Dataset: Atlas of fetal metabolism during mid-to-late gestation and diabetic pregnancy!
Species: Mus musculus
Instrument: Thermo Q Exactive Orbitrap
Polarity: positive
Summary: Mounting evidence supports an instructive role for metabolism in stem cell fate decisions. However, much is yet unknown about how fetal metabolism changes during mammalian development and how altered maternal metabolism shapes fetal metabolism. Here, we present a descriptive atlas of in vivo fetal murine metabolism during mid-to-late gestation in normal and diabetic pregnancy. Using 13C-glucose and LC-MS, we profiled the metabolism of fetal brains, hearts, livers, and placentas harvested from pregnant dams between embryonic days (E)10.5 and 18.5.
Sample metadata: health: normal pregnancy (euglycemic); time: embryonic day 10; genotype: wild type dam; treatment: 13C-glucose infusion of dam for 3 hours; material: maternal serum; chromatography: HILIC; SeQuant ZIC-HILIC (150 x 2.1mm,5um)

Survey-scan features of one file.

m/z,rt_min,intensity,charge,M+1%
475.0378,12.52,1.2e4,-,-
174.1274,12.52,1.2e4,-,-
212.1160,12.52,1.2e4,-,-
180.1014,12.52,8.4e3,-,-
386.2055,12.58,2.0e5,1,16
158.0921,12.58,1.4e5,1,8
219.0823,12.58,1.4e5,1,7
349.2295,12.58,1.3e5,1,18
219.1082,12.58,9.3e4,-,-
238.1142,12.58,8.2e4,1,11
371.2113,12.58,7.9e4,1,18
178.1286,12.58,6.1e4,-,-
254.0916,12.58,4.8e4,-,-
213.0742,12.58,4.4e4,-,-
295.0768,12.58,3.7e4,-,-
237.0803,12.58,3.5e4,-,-
130.0973,12.58,3.0e4,-,-
201.1155,12.58,2.3e4,-,-
235.0559,12.58,2.1e4,-,-
393.1929,12.58,2.0e4,-,-
253.0956,12.58,1.7e4,-,-
408.1872,12.58,1.6e4,-,-
317.0588,12.58,1.3e4,-,-
371.1988,12.58,1.2e4,-,-
157.1082,12.58,1.2e4,-,-
73.0633,12.58,1.1e4,-,-
87.0788,12.58,1.1e4,-,-
186.1121,12.58,1.1e4,-,-
295.1181,12.58,1.0e4,-,-
218.1382,12.58,9.3e3,-,-
153.0907,12.58,8.5e3,-,-
200.1833,12.58,8.1e3,-,-
175.0945,12.64,2.6e5,1,9
123.0403,12.64,1.1e5,1,13
175.1406,12.64,7.8e4,-,-
175.0868,12.64,6.2e4,-,-
175.1487,12.64,4.4e4,-,-
391.0513,12.64,1.2e4,-,-
235.0975,12.64,1.2e4,-,-
325.1424,12.64,1.2e4,-,-
162.0758,12.64,1.2e4,-,-
259.0746,12.64,1.1e4,-,-
175.0560,12.69,2.6e5,-,-
188.1278,12.69,2.9e4,-,-
212.1043,12.69,2.4e4,-,-
165.0672,12.69,1.8e4,-,-
176.0916,12.69,1.6e4,-,-
198.0968,12.69,1.4e4,-,-
313.0744,12.69,1.2e4,-,-
212.1640,12.69,9.2e3,-,-
196.1176,12.69,8.2e3,-,-
192.1592,12.75,2.2e5,-,-
897.8312,12.75,6.6e4,2,85
201.1592,12.75,6.3e4,-,-
175.1521,12.75,3.8e4,-,-
889.3177,12.75,2.5e4,2,79
243.1367,12.75,1.5e4,-,-
900.3049,12.75,1.3e4,-,-
128.0706,12.75,1.0e4,-,-
174.1488,12.75,1.0e4,-,-
202.1068,12.75,1.0e4,-,-
185.1169,12.75,8.5e3,-,-
164.0666,12.80,1.5e5,1,5
288.9476,12.80,1.1e4,-,-
150.1203,12.80,1.1e4,-,-
115.0948,12.80,9.6e3,-,-
175.0760,12.80,8.9e3,-,-
228.1227,12.86,1.4e4,-,-
191.1102,12.86,9.2e3,-,-
202.1435,12.86,7.6e3,-,-
201.1231,12.86,6.1e3,-,-
175.1414,12.92,6.4e4,-,-
201.9724,12.92,1.3e4,-,-
176.9613,12.92,9.2e3,-,-
158.0962,12.92,7.3e3,-,-
447.3454,12.92,6.3e3,-,-
211.1162,12.97,3.3e4,-,-
189.1069,12.97,2.3e4,-,-
391.9595,12.97,1.8e4,-,-
189.1423,12.97,1.6e4,-,-
313.9824,12.97,1.6e4,-,-
396.9149,12.97,1.4e4,-,-
400.2219,12.97,9.9e3,-,-
235.1169,12.97,7.5e3,-,-
304.9907,12.97,7.1e3,-,-
300.9278,12.97,5.7e3,-,-
190.1315,13.03,3.4e4,-,-
212.1305,13.03,2.9e4,-,-
144.1129,13.03,1.5e4,-,-
244.9323,13.03,1.0e4,-,-
342.1690,13.03,6.0e3,-,-
189.1624,13.09,2.4e4,-,-
189.1272,13.09,1.4e4,-,-
189.1482,13.09,1.2e4,-,-
318.9377,13.09,1.1e4,-,-
189.1229,13.09,1.0e4,-,-
189.1132,13.09,7.5e3,-,-
320.9681,13.09,7.4e3,-,-
315.0790,13.09,6.0e3,-,-
171.1202,13.09,4.5e3,-,-
192.1592,13.15,1.1e5,-,-
212.1784,13.15,2.6e4,-,-
189.2033,13.15,1.9e4,-,-
101.0712,13.15,6.5e3,-,-
216.0189,13.15,6.0e3,-,-
127.0753,13.15,5.6e3,-,-
203.0063,13.21,2.7e4,-,-
189.1048,13.21,1.4e4,-,-
201.1120,13.21,7.7e3,-,-
151.0864,13.21,4.9e3,-,-
266.9141,13.21,4.8e3,-,-
302.9163,13.21,4.7e3,-,-
217.9496,13.26,1.4e4,-,-
257.1491,13.26,1.0e4,-,-
295.9721,13.26,6.9e3,-,-
253.1794,13.26,5.9e3,-,-
100.0246,13.26,4.7e3,-,-
212.1050,13.32,2.5e4,-,-
242.9989,13.32,8.0e3,-,-
113.0599,13.32,6.2e3,-,-
240.9975,13.32,6.2e3,-,-
205.1181,13.32,4.7e3,-,-
322.9093,13.44,1.1e4,-,-
400.8860,13.44,1.1e4,-,-
171.0880,13.44,6.0e3,-,-
215.1023,13.44,3.8e3,-,-
212.1760,13.50,3.8e4,-,-
218.9837,13.50,1.7e4,-,-
212.1357,13.50,1.1e4,-,-
157.0799,13.50,5.3e3,-,-
271.2260,13.50,4.5e3,-,-
156.1381,13.50,3.7e3,-,-
212.1085,13.56,1.2e4,-,-
236.1121,13.56,5.9e3,-,-
216.1228,13.56,5.8e3,-,-
180.9037,13.56,5.2e3,-,-
241.0852,13.56,4.7e3,-,-
111.1170,13.56,4.5e3,-,-
198.9430,13.62,6.0e3,-,-
178.9859,13.67,5.1e3,-,-
143.0701,13.67,4.8e3,-,-
138.0660,13.67,4.3e3,-,-
212.0610,13.73,4.3e4,-,-
212.0146,13.73,3.9e4,-,-
291.0678,13.73,1.4e4,-,-
145.0969,13.73,7.5e3,-,-
320.9272,13.73,6.7e3,-,-
469.0197,13.73,5.5e3,-,-
321.9124,13.73,5.5e3,-,-
180.1016,13.73,5.3e3,-,-
260.0100,13.73,5.0e3,-,-
125.0961,13.73,4.2e3,-,-
257.9322,13.79,2.2e5,-,-
274.9586,13.79,6.8e4,-,-
262.8876,13.79,6.1e4,-,-
279.9141,13.79,3.8e4,-,-
284.8694,13.79,2.8e4,-,-
212.1051,13.79,2.7e4,-,-
360.9053,13.79,8.7e3,-,-
306.8513,13.79,7.6e3,-,-
344.9278,13.79,5.9e3,-,-
104.0591,13.79,5.9e3,-,-
287.2209,13.79,4.7e3,-,-
342.2011,13.85,7.2e3,-,-
325.8957,13.85,7.0e3,-,-
239.1484,13.85,6.5e3,-,-
415.2102,13.85,5.5e3,-,-
134.0809,13.85,5.3e3,-,-
116.0020,13.85,4.4e3,-,-
212.1113,13.91,7.4e3,-,-
204.0862,13.91,5.0e3,-,-
216.1592,13.91,4.8e3,-,-
212.0734,13.97,1.2e4,-,-
264.1585,13.97,4.9e3,-,-
288.2525,13.97,4.4e3,-,-
110.0715,13.97,4.2e3,-,-
161.0919,13.97,4.2e3,-,-
337.8981,14.03,1.2e5,-,-
354.9246,14.03,8.8e4,-,-
342.8535,14.03,3.0e4,-,-
359.8799,14.03,2.9e4,-,-
364.8354,14.03,2.3e4,-,-
400.8947,14.03,1.1e4,-,-
123.1168,14.03,6.1e3,-,-
104.0824,14.03,6.1e3,-,-
405.8491,14.03,6.1e3,-,-
386.8170,14.03,5.9e3,-,-
198.1233,14.03,5.3e3,-,-
270.1804,14.03,5.3e3,-,-
421.3208,14.03,5.0e3,-,-
279.0926,14.03,4.8e3,-,-
200.1642,14.03,4.8e3,-,-
331.0013,14.03,4.6e3,-,-
240.1702,14.03,4.4e3,-,-
212.1273,14.09,4.5e4,-,-
157.0282,14.09,1.0e4,-,-
150.0758,14.09,8.0e3,-,-
173.1167,14.09,7.9e3,-,-
157.0969,14.09,7.4e3,-,-
190.1436,14.09,6.7e3,-,-
